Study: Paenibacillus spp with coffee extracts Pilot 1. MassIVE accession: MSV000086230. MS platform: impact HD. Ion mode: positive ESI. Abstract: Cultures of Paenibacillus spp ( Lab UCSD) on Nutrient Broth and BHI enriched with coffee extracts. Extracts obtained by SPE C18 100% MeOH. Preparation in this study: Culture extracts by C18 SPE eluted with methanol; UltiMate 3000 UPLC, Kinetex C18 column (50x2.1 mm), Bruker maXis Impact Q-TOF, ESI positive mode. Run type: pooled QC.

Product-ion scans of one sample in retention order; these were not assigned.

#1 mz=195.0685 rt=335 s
138.0416 = 100
110.0437 = 30
195.0683 = 30
123.0163 = 21
83.0289 = 12
139.0441 = 6
154.0517 = 6
109.0113 = 6
124.0866 = 4
70.0314 = 4

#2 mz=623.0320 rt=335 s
540.0041 = 100
623.0319 = 83
477.9851 = 38
558.0161 = 36
393.9635 = 25
455.9820 = 24
475.9892 = 22
413.9707 = 17
415.9666 = 16
331.9443 = 15

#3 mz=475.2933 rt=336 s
251.0323 = 100
307.0974 = 90
363.1642 = 41
308.1010 = 23
252.0367 = 15
186.9748 = 14
104.9642 = 7
364.1658 = 7
195.0650 = 5
309.1059 = 4

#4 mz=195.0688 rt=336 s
138.0416 = 100
110.0437 = 30
195.0678 = 28
123.0161 = 18
83.0286 = 10
98.0303 = 6
109.0126 = 5
154.0529 = 5
111.0280 = 4
70.0308 = 4

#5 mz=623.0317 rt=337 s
540.0040 = 100
623.0309 = 79
477.9854 = 39
558.0149 = 32
475.9899 = 24
393.9635 = 23
455.9819 = 19
413.9685 = 16
415.9667 = 13
331.9434 = 13

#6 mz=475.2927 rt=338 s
251.0327 = 100
307.0981 = 94
363.1632 = 60
308.1006 = 24
364.1669 = 22
252.0350 = 13
186.9758 = 8
104.9642 = 7
269.0461 = 6
172.9603 = 5

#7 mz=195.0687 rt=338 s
138.0414 = 100
110.0439 = 27
195.0690 = 26
123.0162 = 16
83.0286 = 8
98.0304 = 6
154.0513 = 5
70.0310 = 5
139.0440 = 5
109.0119 = 4

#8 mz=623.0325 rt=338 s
540.0040 = 100
623.0309 = 79
477.9851 = 36
558.0156 = 34
393.9634 = 26
455.9830 = 21
475.9893 = 20
413.9717 = 14
415.9651 = 13
331.9453 = 11

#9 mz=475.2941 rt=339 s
251.0326 = 100
307.0982 = 83
363.1644 = 58
308.1014 = 17
252.0353 = 16
364.1680 = 16
147.0923 = 4
186.9757 = 4
419.2238 = 2
269.0406 = 2

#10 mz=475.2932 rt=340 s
251.0319 = 100
307.0976 = 72
363.1632 = 56
308.1014 = 18
252.0353 = 15
364.1660 = 15
309.1038 = 3
147.0942 = 2
269.0424 = 2
104.9641 = 2

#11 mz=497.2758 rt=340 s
497.2766 = 100
441.2098 = 32
442.2126 = 13
104.9649 = 4
385.1486 = 4
309.1109 = 2
443.2163 = 2

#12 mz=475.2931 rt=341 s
251.0324 = 100
307.0982 = 80
363.1633 = 49
308.0998 = 14
252.0362 = 14
364.1664 = 11
269.0441 = 3
147.0928 = 3
309.1030 = 2
419.2283 = 2

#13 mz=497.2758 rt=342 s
497.2763 = 100
441.2100 = 25
442.2102 = 11
104.9639 = 3
386.1465 = 3
385.1504 = 3

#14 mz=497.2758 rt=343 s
497.2759 = 100
441.2101 = 36
442.2130 = 13
385.1392 = 5
186.9768 = 4
495.2449 = 4
104.9643 = 3
228.9673 = 3

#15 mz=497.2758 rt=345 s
497.2754 = 100
441.2107 = 35
442.2110 = 16
268.9890 = 4
128.9296 = 3
186.9722 = 3

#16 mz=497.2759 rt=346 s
497.2750 = 100
441.2092 = 31
442.2157 = 15
459.2255 = 6
385.1497 = 5
214.9506 = 5
443.2204 = 5

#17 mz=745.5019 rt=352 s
194.9837 = 100
551.4984 = 16
745.5050 = 11
552.4965 = 9
519.2596 = 6
195.9860 = 5
573.4870 = 5
228.9660 = 5
214.9488 = 5
172.9599 = 3

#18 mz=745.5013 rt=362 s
194.9836 = 100
745.5023 = 14
551.4996 = 13
552.5089 = 6
573.4839 = 6
195.9879 = 4
553.5098 = 2
214.9513 = 2
270.9547 = 2

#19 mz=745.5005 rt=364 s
194.9841 = 100
551.5037 = 16
745.5081 = 14
573.4767 = 5
552.5068 = 5
195.9855 = 5
214.9520 = 4
176.9747 = 4
228.9678 = 4
553.5095 = 3

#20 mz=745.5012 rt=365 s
194.9843 = 100
551.4996 = 16
745.4955 = 13
552.5089 = 12
573.4810 = 5
228.9691 = 4
195.9893 = 4
553.5106 = 3
109.0734 = 3
519.2647 = 3

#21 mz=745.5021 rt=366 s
194.9839 = 100
551.4976 = 12
745.5017 = 10
552.5074 = 8
95.0565 = 5
195.9866 = 4
573.4785 = 3
228.9648 = 3
196.9875 = 3
109.0709 = 3

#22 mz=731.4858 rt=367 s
194.9834 = 100
537.4863 = 15
731.4904 = 12
228.9651 = 10
538.4877 = 9
162.0566 = 7
214.9492 = 6
254.9672 = 5
195.9894 = 4
144.0464 = 3

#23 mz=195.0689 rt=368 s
138.0417 = 100
195.0679 = 27
110.0433 = 22
123.0168 = 18
83.0284 = 8
139.0465 = 6
109.0120 = 6
98.0288 = 4
124.0852 = 3
70.0330 = 3

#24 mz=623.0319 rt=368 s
540.0040 = 100
623.0317 = 89
477.9855 = 43
558.0154 = 37
393.9633 = 27
475.9906 = 24
455.9831 = 22
413.9709 = 16
415.9652 = 15
331.9433 = 13

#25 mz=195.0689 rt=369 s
138.0419 = 100
110.0431 = 26
123.0160 = 19
195.0674 = 19
83.0285 = 10
154.0509 = 5
98.0310 = 5
139.0447 = 4
70.0320 = 3
69.0110 = 3

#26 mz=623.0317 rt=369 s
540.0040 = 100
623.0325 = 84
477.9846 = 42
558.0151 = 35
475.9899 = 25
393.9640 = 24
455.9823 = 22
413.9714 = 18
331.9440 = 16
415.9651 = 15

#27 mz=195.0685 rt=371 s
138.0415 = 100
110.0438 = 35
195.0687 = 28
123.0156 = 20
83.0291 = 10
98.0318 = 6
109.0117 = 5
154.0487 = 5
139.0422 = 4
124.0847 = 4

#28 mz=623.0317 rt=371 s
540.0038 = 100
623.0308 = 81
477.9846 = 36
558.0150 = 30
475.9897 = 24
455.9818 = 21
393.9633 = 18
413.9696 = 14
331.9433 = 14
415.9659 = 13

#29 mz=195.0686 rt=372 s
138.0419 = 100
195.0688 = 24
110.0432 = 20
123.0161 = 13
109.0114 = 8
83.0290 = 6
154.0521 = 6
70.0313 = 6
69.0110 = 4
139.0439 = 4

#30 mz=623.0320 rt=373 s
540.0038 = 100
623.0313 = 79
477.9855 = 35
558.0148 = 29
393.9633 = 22
475.9904 = 22
455.9829 = 19
413.9712 = 14
331.9442 = 14
415.9650 = 12

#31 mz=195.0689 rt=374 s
138.0411 = 100
110.0439 = 29
195.0672 = 21
123.0161 = 15
83.0286 = 7
109.0118 = 4
98.0299 = 4
69.0109 = 3
154.0522 = 3
81.0116 = 3

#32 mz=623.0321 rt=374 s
540.0029 = 100
623.0311 = 85
477.9849 = 39
558.0153 = 35
393.9633 = 24
475.9907 = 21
455.9847 = 19
413.9699 = 17
331.9430 = 16
415.9656 = 13

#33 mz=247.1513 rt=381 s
124.0610 = 100
148.0640 = 17
154.0499 = 12
120.0538 = 9
107.0312 = 8
125.0633 = 5
149.0690 = 5

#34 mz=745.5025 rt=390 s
194.9844 = 100
745.5011 = 13
551.5022 = 13
573.4877 = 5
228.9668 = 4
552.4999 = 4
195.9856 = 3
266.8834 = 3
214.9502 = 2
123.0908 = 2

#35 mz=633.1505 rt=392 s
633.1491 = 100
329.2329 = 6
184.8713 = 6
357.0591 = 4
214.9502 = 4
200.9326 = 4
228.9648 = 3
355.0582 = 3
371.0935 = 3
266.8784 = 3

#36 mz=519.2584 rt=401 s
519.2582 = 100
184.8689 = 11
444.3763 = 5
446.4001 = 4
123.0900 = 4
104.9644 = 3
517.4636 = 3
242.8314 = 3
517.3702 = 2
517.4151 = 2

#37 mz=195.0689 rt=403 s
138.0419 = 100
195.0690 = 34
110.0434 = 26
123.0173 = 17
83.0289 = 8
109.0129 = 5
98.0301 = 3
139.0480 = 3
154.0509 = 3
70.0322 = 3

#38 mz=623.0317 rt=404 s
540.0027 = 100
623.0312 = 79
477.9870 = 46
558.0145 = 33
475.9880 = 30
455.9825 = 22
393.9629 = 21
331.9424 = 19
413.9695 = 16
415.9642 = 13

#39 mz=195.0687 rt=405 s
138.0415 = 100
195.0697 = 33
110.0436 = 24
83.0292 = 10
123.0165 = 10
139.0444 = 6
109.0111 = 4
111.0320 = 3
154.0493 = 2
81.0168 = 2

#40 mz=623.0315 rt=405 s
540.0024 = 100
623.0308 = 79
477.9861 = 44
558.0162 = 33
393.9620 = 28
475.9903 = 26
455.9828 = 23
413.9712 = 15
331.9419 = 13
415.9669 = 12

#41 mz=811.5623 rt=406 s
811.5649 = 100
797.2958 = 10
796.7989 = 9
473.9763 = 9
240.9498 = 8
796.5471 = 7
117.0637 = 7
380.2424 = 7
496.8368 = 7
699.9707 = 7

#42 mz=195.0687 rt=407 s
138.0420 = 100
110.0437 = 27
195.0678 = 24
123.0158 = 21
83.0281 = 7
109.0118 = 6
154.0520 = 3
69.0107 = 2

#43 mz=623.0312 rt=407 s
540.0035 = 100
623.0308 = 77
477.9849 = 38
558.0151 = 31
455.9837 = 29
393.9642 = 25
475.9904 = 24
415.9703 = 15
331.9444 = 13
413.9714 = 13

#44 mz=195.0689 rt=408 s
138.0411 = 100
195.0692 = 30
110.0438 = 26
123.0171 = 19
83.0278 = 10
109.0114 = 7
139.0453 = 5
154.0482 = 5
98.0293 = 4
69.0129 = 3

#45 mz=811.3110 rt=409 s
811.3082 = 100
796.7994 = 23
797.0398 = 13
809.4506 = 11
797.2895 = 10
796.5558 = 10
641.4384 = 9
583.3964 = 9
438.2825 = 7
454.9615 = 7

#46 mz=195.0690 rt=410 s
138.0415 = 100
110.0437 = 29
195.0691 = 23
123.0178 = 12
83.0291 = 11
109.0114 = 5
69.0095 = 4
139.0466 = 4
154.0529 = 4
111.0275 = 3

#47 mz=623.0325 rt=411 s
540.0026 = 100
623.0320 = 74
477.9851 = 40
558.0145 = 33
393.9630 = 25
475.9901 = 23
455.9859 = 22
415.9661 = 19
331.9449 = 10
413.9682 = 10

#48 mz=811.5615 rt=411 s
811.5611 = 100
796.8007 = 23
797.0551 = 20
796.5661 = 17
583.3939 = 14
808.5690 = 12
240.9491 = 12
793.2960 = 11
512.6769 = 10
670.4454 = 9

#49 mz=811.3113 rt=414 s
811.3099 = 100
796.7982 = 20
797.3065 = 14
797.0505 = 13
796.5496 = 11
454.9641 = 8
473.9756 = 7
493.3256 = 6
753.4662 = 5
254.9652 = 5

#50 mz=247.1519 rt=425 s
124.0607 = 100
148.0639 = 24
107.0334 = 12
165.0930 = 10
125.0657 = 5
83.0285 = 5
108.0377 = 3

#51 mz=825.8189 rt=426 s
825.8182 = 100
822.5641 = 82
811.3158 = 79
811.5623 = 78
811.0591 = 75
811.8171 = 59
822.8243 = 45
812.0604 = 37
822.3112 = 37
686.4372 = 23

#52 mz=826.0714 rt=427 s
811.3134 = 100
826.0714 = 82
811.5619 = 77
811.8120 = 63
811.0566 = 52
822.5695 = 50
822.3156 = 47
822.8187 = 41
812.0651 = 41
823.0711 = 32

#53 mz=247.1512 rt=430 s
124.0612 = 100
148.0633 = 34
165.0909 = 11
107.0322 = 10
125.0632 = 3
189.0944 = 2
83.0293 = 2

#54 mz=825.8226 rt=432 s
811.3121 = 100
825.8235 = 91
822.5632 = 89
811.5623 = 87
811.0597 = 67
811.8112 = 65
822.3232 = 61
822.8196 = 52
823.0693 = 34
822.0684 = 25

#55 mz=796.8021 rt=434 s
796.8008 = 100
782.2826 = 34
793.2937 = 25
435.2814 = 18
794.5620 = 16
782.0540 = 15
767.7772 = 14
214.9516 = 14
254.9680 = 14
768.0283 = 14

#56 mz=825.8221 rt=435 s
811.3114 = 100
811.5638 = 96
825.8188 = 86
811.0584 = 65
822.3194 = 62
811.8133 = 59
822.5723 = 58
822.8210 = 46
812.0660 = 33
822.0692 = 24

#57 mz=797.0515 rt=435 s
797.0480 = 100
782.5413 = 25
795.5259 = 18
793.5466 = 16
767.7833 = 16
228.9718 = 15
782.2879 = 15
767.5234 = 12
782.0449 = 12
794.5414 = 12

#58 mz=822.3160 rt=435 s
822.3181 = 100
685.4385 = 82
811.3199 = 42
811.5625 = 41
686.4432 = 34
811.0585 = 29
158.1296 = 27
753.4623 = 19
811.8199 = 14
782.2854 = 13

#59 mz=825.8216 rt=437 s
825.8219 = 100
811.5626 = 94
811.3083 = 89
811.8129 = 61
822.5687 = 55
822.3209 = 45
822.8235 = 45
811.0594 = 43
822.0681 = 36
812.0630 = 28

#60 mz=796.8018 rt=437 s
796.8024 = 100
793.5446 = 25
793.3311 = 14
778.7897 = 14
782.5374 = 13
782.3325 = 12
782.7990 = 12
782.2831 = 11
512.6732 = 11
767.7802 = 11

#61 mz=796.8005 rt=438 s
796.7992 = 100
782.2938 = 19
782.5383 = 16
794.3244 = 14
768.0295 = 12
254.9679 = 11
779.0389 = 11
782.0402 = 11
793.2894 = 11
793.5436 = 11

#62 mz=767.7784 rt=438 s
767.7817 = 100
685.4385 = 34
686.4352 = 17
198.9543 = 16
172.9592 = 15
228.9649 = 15
254.9695 = 13
519.2623 = 12
765.4118 = 11
240.9539 = 9

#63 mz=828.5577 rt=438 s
826.0739 = 100
811.3102 = 83
825.8241 = 73
811.5640 = 71
826.3219 = 57
811.8133 = 46
825.5710 = 45
811.0609 = 40
826.5751 = 40
812.0613 = 29

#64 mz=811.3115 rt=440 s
811.3108 = 100
796.7997 = 17
797.0498 = 15
797.3028 = 10
767.7836 = 10
796.5521 = 9
768.2778 = 7
768.0320 = 5
797.5515 = 5
807.7991 = 4

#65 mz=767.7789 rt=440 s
767.7810 = 100
685.4342 = 50
686.4342 = 28
102.0976 = 20
254.9683 = 15
214.9515 = 11
240.9516 = 11
409.2554 = 9
228.9664 = 9
380.2410 = 9

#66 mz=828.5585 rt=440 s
825.8226 = 100
811.3109 = 83
826.0730 = 82
811.5629 = 80
826.3215 = 62
825.5701 = 53
811.8111 = 49
811.0615 = 42
826.5729 = 36
812.0646 = 26

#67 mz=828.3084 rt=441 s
825.8212 = 100
826.0729 = 93
811.3098 = 86
811.5621 = 78
826.3224 = 67
825.5701 = 57
811.0602 = 53
811.8128 = 47
812.0640 = 37
826.5751 = 32

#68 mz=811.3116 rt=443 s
811.3112 = 100
797.0516 = 15
796.8013 = 11
768.0345 = 8
796.5497 = 6
797.2990 = 6
767.7819 = 6
797.5544 = 5
768.2793 = 5
496.3217 = 4

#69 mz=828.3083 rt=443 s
826.0720 = 100
825.8204 = 83
811.3110 = 80
811.5616 = 73
826.3229 = 61
825.5682 = 60
811.8141 = 45
811.0591 = 45
826.5731 = 34
812.0643 = 23

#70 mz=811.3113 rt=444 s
811.3103 = 100
797.0493 = 14
796.7994 = 13
796.5471 = 8
797.3066 = 7
767.5278 = 6
768.0305 = 6
768.2812 = 5
808.0470 = 5
767.7756 = 4

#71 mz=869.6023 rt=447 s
869.6052 = 100
811.3104 = 33
811.5630 = 27
811.0615 = 25
825.8281 = 25
826.3170 = 23
826.0780 = 20
822.5682 = 19
811.8099 = 18
822.3159 = 12

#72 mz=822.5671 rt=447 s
822.5676 = 100
685.4365 = 85
811.3096 = 63
811.0673 = 61
811.5649 = 51
686.4412 = 29
158.1312 = 21
172.9594 = 19
612.4139 = 19
820.7609 = 19

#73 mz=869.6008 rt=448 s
869.6058 = 100
811.3069 = 54
826.0734 = 47
825.8206 = 42
811.5670 = 34
811.8143 = 23
825.5663 = 22
822.5673 = 21
254.9676 = 18
851.8290 = 18

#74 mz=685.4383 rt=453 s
685.4372 = 100
519.2596 = 1
254.9684 = 1
186.9771 = 1
228.9650 = 1
104.9628 = 1
683.4337 = 1

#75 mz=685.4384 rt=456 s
685.4378 = 100
519.2584 = 1
228.9690 = 1
172.9591 = 1
647.3607 = 1
214.9478 = 1
186.9761 = 1
520.2559 = 1
683.4245 = 1

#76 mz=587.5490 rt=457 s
587.5467 = 100
519.2568 = 22
520.2619 = 9
104.9626 = 5
186.9759 = 3
521.2628 = 2
90.9450 = 2
172.9578 = 1
585.3723 = 1
214.9498 = 1

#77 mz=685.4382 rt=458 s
685.4389 = 100
647.3649 = 2
519.2576 = 1
648.3726 = 1
254.9725 = 1
172.9609 = 1
683.4330 = 1
104.9655 = 1
214.9533 = 1
186.9755 = 1

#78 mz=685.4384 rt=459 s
685.4391 = 100
647.3662 = 4
519.2590 = 1
186.9753 = 1
648.3759 = 1
214.9504 = 1
683.4285 = 1
172.9598 = 1
132.9619 = 1

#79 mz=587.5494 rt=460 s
587.5485 = 100
519.2604 = 26
520.2606 = 7
104.9659 = 3
172.9575 = 3
186.9742 = 3
585.5323 = 2
176.0450 = 2
123.0922 = 2
521.2644 = 2

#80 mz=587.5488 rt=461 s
587.5486 = 100
519.2583 = 30
520.2589 = 10
172.9604 = 3
104.9632 = 3
585.5256 = 2
186.9764 = 2
200.9320 = 2
266.8755 = 2
175.0166 = 2

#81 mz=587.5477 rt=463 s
587.5480 = 100
519.2582 = 23
520.2612 = 9
104.9629 = 3
186.9755 = 3
172.9592 = 2
521.2589 = 2
240.9495 = 2
90.9464 = 2
585.5479 = 2

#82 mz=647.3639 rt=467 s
647.3622 = 100
608.4208 = 19
172.9585 = 13
186.9764 = 12
609.4236 = 10
104.9642 = 10
214.9495 = 10
254.9680 = 8
176.0448 = 6
240.9526 = 5

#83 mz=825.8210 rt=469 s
811.5629 = 100
811.3109 = 95
811.8098 = 73
825.8192 = 68
822.5652 = 52
822.3171 = 44
811.0618 = 42
812.0632 = 34
822.8199 = 30
823.0645 = 18

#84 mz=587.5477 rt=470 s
587.5477 = 100
519.2576 = 39
520.2616 = 15
104.9655 = 4
521.2655 = 4
172.9619 = 3
184.8699 = 3
175.0116 = 2
186.9730 = 2
343.2190 = 2

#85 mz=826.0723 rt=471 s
811.5634 = 100
811.3110 = 97
826.0714 = 88
811.8109 = 69
822.5726 = 51
811.0589 = 49
822.3177 = 44
812.0641 = 36
822.8198 = 34
823.0699 = 21

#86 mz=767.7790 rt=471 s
767.7778 = 100
685.4351 = 33
686.4436 = 21
102.0985 = 20
765.4246 = 11
240.9515 = 11
612.4054 = 10
214.9508 = 8
608.4228 = 8
226.9329 = 7

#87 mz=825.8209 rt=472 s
811.3127 = 100
811.5618 = 96
825.8226 = 76
811.8121 = 65
811.0585 = 60
822.5667 = 45
822.3201 = 40
822.8173 = 36
812.0622 = 31
823.0681 = 22

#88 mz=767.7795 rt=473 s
767.7787 = 100
685.4390 = 65
102.0993 = 39
686.4409 = 20
240.9525 = 14
186.9778 = 14
254.9679 = 11
519.2565 = 11
493.3212 = 11
214.9518 = 10

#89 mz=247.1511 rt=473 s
124.0612 = 100
148.0628 = 18
165.0915 = 13
107.0309 = 7
125.0616 = 3
166.9880 = 3

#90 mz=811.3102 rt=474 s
811.3099 = 100
797.0586 = 10
796.7994 = 8
796.5425 = 8
797.3030 = 7
767.7817 = 7
767.5277 = 6
768.0279 = 5
797.5442 = 4
768.5336 = 4

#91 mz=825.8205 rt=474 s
825.8215 = 100
811.3095 = 97
811.5615 = 93
811.8126 = 69
822.5677 = 58
811.0589 = 50
822.3165 = 42
812.0594 = 35
822.8171 = 27
823.0659 = 21

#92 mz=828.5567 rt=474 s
826.0706 = 100
825.8210 = 98
811.3105 = 89
811.5616 = 80
826.3216 = 70
811.0611 = 59
811.8096 = 50
825.5679 = 45
826.5702 = 44
812.0626 = 25

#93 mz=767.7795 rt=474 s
767.7774 = 100
685.4382 = 36
686.4420 = 26
214.9505 = 13
102.0991 = 12
254.9672 = 12
765.4329 = 11
198.9544 = 11
240.9524 = 11
641.9363 = 9

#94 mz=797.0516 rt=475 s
797.0526 = 100
793.5458 = 37
782.2916 = 25
782.5381 = 18
793.7959 = 17
794.5401 = 16
794.3320 = 16
767.5209 = 15
793.3425 = 15
782.7866 = 14

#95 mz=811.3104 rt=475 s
811.3107 = 100
797.0491 = 11
796.8002 = 9
796.5477 = 6
797.3009 = 5
767.7765 = 4
808.0616 = 4
768.0247 = 4
612.4130 = 3
409.2644 = 3

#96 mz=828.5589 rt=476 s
826.0696 = 100
825.8203 = 98
811.3096 = 92
811.5613 = 87
811.8109 = 69
825.5717 = 69
826.3253 = 68
811.0575 = 64
826.5736 = 48
812.0627 = 39

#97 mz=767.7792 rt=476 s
767.7787 = 100
685.4397 = 37
686.4388 = 22
102.0996 = 21
641.4362 = 9
240.9501 = 9
687.4427 = 7
380.2404 = 7
409.2535 = 7
198.9571 = 6

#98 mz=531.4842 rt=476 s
531.4836 = 100
176.0450 = 10
104.9628 = 8
459.3958 = 5
458.3952 = 4
175.0130 = 3
228.9665 = 3
123.0903 = 3
132.9624 = 3
529.4013 = 2

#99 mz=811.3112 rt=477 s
811.3119 = 100
797.0558 = 9
796.8012 = 9
767.7817 = 6
797.3032 = 6
796.5519 = 5
768.2806 = 4
768.0316 = 4
767.5260 = 3
807.5520 = 3

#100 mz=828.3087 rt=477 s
826.0736 = 100
825.8222 = 94
811.5618 = 86
811.3094 = 74
825.5695 = 66
826.3234 = 63
811.8112 = 53
811.0564 = 43
826.5729 = 36
812.0634 = 30
